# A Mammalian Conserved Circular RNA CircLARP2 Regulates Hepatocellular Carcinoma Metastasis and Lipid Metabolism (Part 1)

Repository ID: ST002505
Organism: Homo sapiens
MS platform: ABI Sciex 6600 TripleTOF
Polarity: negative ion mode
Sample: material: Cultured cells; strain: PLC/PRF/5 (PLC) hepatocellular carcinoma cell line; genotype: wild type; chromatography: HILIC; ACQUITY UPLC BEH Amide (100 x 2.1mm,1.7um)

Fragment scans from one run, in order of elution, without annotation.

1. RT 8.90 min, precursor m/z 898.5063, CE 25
'78.9580': 18, '112.9851': 53, '152.9959': 34, '223.0025': 19, '241.0126': 100, '242.0155': 11, '259.2439': 7, '295.2653': 78, '296.2682': 43, '297.0408': 8,
'303.2339': 76, '304.2375': 49, '431.2568': 28, '432.2616': 22, '593.3124': 23, '594.3160': 28, '612.3271': 6

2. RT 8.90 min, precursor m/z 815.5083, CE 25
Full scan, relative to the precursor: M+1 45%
'89.1037': 13, '112.9853': 33, '186.8086': 15, '255.2332': 90, '268.0316': 14, '281.2503': 100, '301.9480': 25, '433.7037': 15, '555.8573': 16, '747.5273': 80

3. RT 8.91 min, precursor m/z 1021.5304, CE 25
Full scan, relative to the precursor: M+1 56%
'104.9690': 23, '119.0331': 19, '217.8827': 23, '241.0139': 24, '358.0485': 27, '387.9913': 21, '505.1949': 26, '705.8713': 25, '784.4600': 24, '885.5436': 100

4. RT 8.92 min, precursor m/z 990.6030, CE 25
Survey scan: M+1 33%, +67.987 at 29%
'96.0150': 10, '112.9849': 100, '170.1055': 13, '225.0592': 12, '871.8148': 12, '876.6077': 26, '898.6027': 18

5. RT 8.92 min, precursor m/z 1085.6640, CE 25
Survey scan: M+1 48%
'79.6321': 97, '119.1210': 87, '121.5887': 85, '134.4252': 100, '137.6043': 73, '195.6794': 79, '260.2596': 76

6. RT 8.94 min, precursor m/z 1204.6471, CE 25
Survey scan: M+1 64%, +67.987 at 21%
'89.0234': 11, '101.0234': 12, '112.9850': 100, '127.1061': 10, '161.0448': 14, '174.1096': 8, '179.0556': 16, '180.9733': 9, '182.8410': 8, '191.8474': 9,
'221.0672': 12, '400.3108': 10, '698.5511': 14, '863.3953': 10, '879.2595': 11, '1022.6547': 46, '1044.6511': 12, '1058.3579': 12

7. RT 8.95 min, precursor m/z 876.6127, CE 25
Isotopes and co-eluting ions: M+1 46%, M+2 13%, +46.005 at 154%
'89.0236': 42, '97.0288': 11, '101.0237': 50, '113.0238': 34, '119.0343': 19, '143.0345': 20, '161.0453': 48, '179.0561': 54, '221.0667': 13, '253.2180': 10,
'271.2284': 16, '303.2334': 10, '534.4914': 42, '552.5025': 20, '696.5448': 31, '714.5599': 11, '816.5583': 11, '876.6099': 100

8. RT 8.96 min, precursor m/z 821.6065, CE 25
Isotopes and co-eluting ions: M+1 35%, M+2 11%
'152.9952': 4, '170.8424': 2, '255.2339': 100, '281.2503': 3, '327.2341': 11, '328.2374': 7, '450.2993': 3, '491.2782': 3, '523.3555': 4, '594.3483': 3,
'761.5824': 44, '774.5078': 2

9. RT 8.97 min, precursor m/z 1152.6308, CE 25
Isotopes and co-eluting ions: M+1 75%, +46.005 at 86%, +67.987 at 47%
'89.0235': 13, '126.9048': 16, '179.0562': 25, '419.1795': 13, '736.5080': 16, '1022.6633': 17, '1060.6135': 100

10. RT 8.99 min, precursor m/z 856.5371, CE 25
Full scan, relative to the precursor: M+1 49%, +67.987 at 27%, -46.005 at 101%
'112.9850': 100, '146.0951': 4, '185.9970': 3, '279.2330': 4, '329.2509': 6, '419.8048': 4, '451.8296': 4, '710.1702': 4

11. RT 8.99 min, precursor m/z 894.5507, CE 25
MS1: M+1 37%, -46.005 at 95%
'82.4477': 7, '112.9850': 100, '113.4899': 6, '137.5935': 7, '369.3260': 7

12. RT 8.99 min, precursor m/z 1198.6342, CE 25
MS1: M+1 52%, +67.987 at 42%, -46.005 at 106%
'84.9476': 24, '152.1358': 27, '174.9570': 42, '241.8712': 27, '444.6920': 30, '765.0184': 33, '767.0705': 31, '1060.6210': 100

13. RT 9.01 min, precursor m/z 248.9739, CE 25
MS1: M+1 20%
'112.9849': 7, '117.8390': 1, '248.9741': 100

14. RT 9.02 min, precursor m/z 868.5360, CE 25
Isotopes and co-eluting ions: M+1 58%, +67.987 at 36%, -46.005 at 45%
'105.8626': 6, '112.9849': 100, '134.1202': 5, '184.8478': 6, '537.4837': 6, '621.6128': 7

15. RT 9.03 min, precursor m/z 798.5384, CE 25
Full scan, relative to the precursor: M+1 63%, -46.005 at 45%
'112.9851': 100, '152.8468': 8, '281.2509': 17, '330.9877': 8, '746.2655': 9

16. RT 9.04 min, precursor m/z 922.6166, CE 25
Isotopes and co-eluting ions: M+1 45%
'92.9344': 55, '200.0779': 67, '402.7365': 67, '609.6474': 69, '714.5568': 65, '876.6115': 100

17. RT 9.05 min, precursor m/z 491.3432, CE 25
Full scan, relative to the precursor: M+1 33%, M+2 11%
'218.2318': 2, '284.9520': 3, '305.9294': 2, '313.2739': 2, '433.2644': 100

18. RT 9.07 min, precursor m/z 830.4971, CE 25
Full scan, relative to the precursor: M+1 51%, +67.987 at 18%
'112.9849': 17, '129.8846': 3, '130.1301': 3, '140.0119': 5, '179.8684': 3, '196.0380': 5, '203.1809': 3, '213.9039': 10, '257.2281': 17, '281.2495': 56,
'301.2184': 100, '301.2555': 6, '303.2339': 7, '340.0745': 4, '478.2982': 10, '762.5116': 46, '777.0561': 3

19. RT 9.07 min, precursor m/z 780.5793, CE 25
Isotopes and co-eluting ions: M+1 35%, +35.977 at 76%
'126.1301': 10, '253.2187': 44, '255.2339': 100, '279.2346': 35, '303.2337': 16, '310.1536': 9, '497.2585': 10, '648.3246': 10, '712.4964': 24, '720.5620': 62

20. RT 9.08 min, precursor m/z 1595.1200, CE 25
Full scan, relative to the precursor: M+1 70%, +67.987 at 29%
'82.7173': 38, '84.8763': 29, '85.8222': 34, '116.7492': 47, '168.3690': 32, '255.2345': 83, '267.2347': 48, '279.2361': 45, '283.2456': 48, '323.1987': 35,
'327.2326': 90, '328.2383': 60, '589.8687': 37, '728.5239': 98, '729.5353': 100, '790.5479': 75, '791.5540': 78

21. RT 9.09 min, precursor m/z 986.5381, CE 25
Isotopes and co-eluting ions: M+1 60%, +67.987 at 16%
'112.9850': 100, '180.9734': 11, '182.2041': 3, '301.8981': 9, '420.0104': 4, '659.5536': 4

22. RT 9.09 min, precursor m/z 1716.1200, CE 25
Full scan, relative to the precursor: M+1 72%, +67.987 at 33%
'78.9581': 9, '152.9957': 12, '153.9458': 8, '241.0126': 37, '283.2652': 24, '316.5174': 8, '327.2355': 18, '419.2575': 15, '573.2902': 9, '581.3100': 16,
'613.7468': 8, '772.1786': 9, '909.5543': 87, '910.5598': 100, '936.9260': 9, '1365.3085': 9

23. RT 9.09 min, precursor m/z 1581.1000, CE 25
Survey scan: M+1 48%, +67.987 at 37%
'146.8840': 16, '149.7526': 15, '211.5983': 16, '251.2012': 40, '281.2508': 100, '282.2543': 52, '301.8947': 22, '327.2347': 37, '328.8389': 19, '465.8086': 17,
'493.9572': 17, '773.5325': 19, '774.5361': 39, '775.5526': 22, '790.5433': 20, '791.5453': 25

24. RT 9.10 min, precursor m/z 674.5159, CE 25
'78.9582': 2, '106.0489': 2, '140.0114': 4, '152.9957': 2, '225.1863': 10, '227.2023': 22, '239.2017': 7, '241.1912': 3, '241.2181': 36, '253.2181': 100,
'267.2343': 44, '281.2507': 7, '375.2341': 3, '438.2632': 3, '674.5090': 53

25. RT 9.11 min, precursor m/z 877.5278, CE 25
'112.9847': 4, '146.9609': 18, '168.0423': 6, '174.9560': 68, '224.0693': 4, '281.2497': 100, '282.2531': 56, '283.2451': 13, '284.2474': 9, '327.2339': 29,
'328.2381': 25, '506.3287': 2, '507.3301': 3, '817.5634': 41

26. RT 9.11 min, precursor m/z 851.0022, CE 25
'168.0428': 7, '224.0699': 6, '229.1970': 9, '249.1858': 3, '255.2339': 85, '256.2377': 11, '283.2442': 42, '284.2471': 8, '327.2344': 100, '328.2371': 19,
'462.3005': 3, '480.3115': 17, '481.3154': 3, '790.5431': 38, '791.5474': 24

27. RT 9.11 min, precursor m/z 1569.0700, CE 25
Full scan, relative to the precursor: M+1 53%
'87.8408': 12, '117.3360': 11, '249.4916': 10, '257.2281': 12, '258.2298': 13, '281.2493': 42, '301.2186': 100, '302.2239': 25, '655.4637': 12, '762.5113': 30,
'763.5101': 23, '1027.9524': 12

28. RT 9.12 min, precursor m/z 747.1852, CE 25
'78.9582': 5, '168.0430': 18, '687.5479': 100

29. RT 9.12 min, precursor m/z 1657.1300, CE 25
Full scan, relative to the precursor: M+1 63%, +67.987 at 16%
'78.9582': 5, '168.0432': 4, '224.0707': 4, '229.1958': 5, '255.2339': 74, '255.2621': 6, '256.2378': 16, '283.2438': 37, '284.2472': 13, '327.2344': 100,
'328.2378': 31, '480.3122': 11, '481.3132': 4, '598.6808': 4, '790.5450': 94, '791.5446': 90, '885.5563': 6, '886.5529': 8

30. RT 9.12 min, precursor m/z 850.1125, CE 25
'168.0433': 5, '224.0696': 3, '229.1973': 4, '255.2336': 66, '283.2441': 36, '301.9024': 3, '327.2342': 100, '462.3025': 2, '480.3121': 16, '790.5429': 58
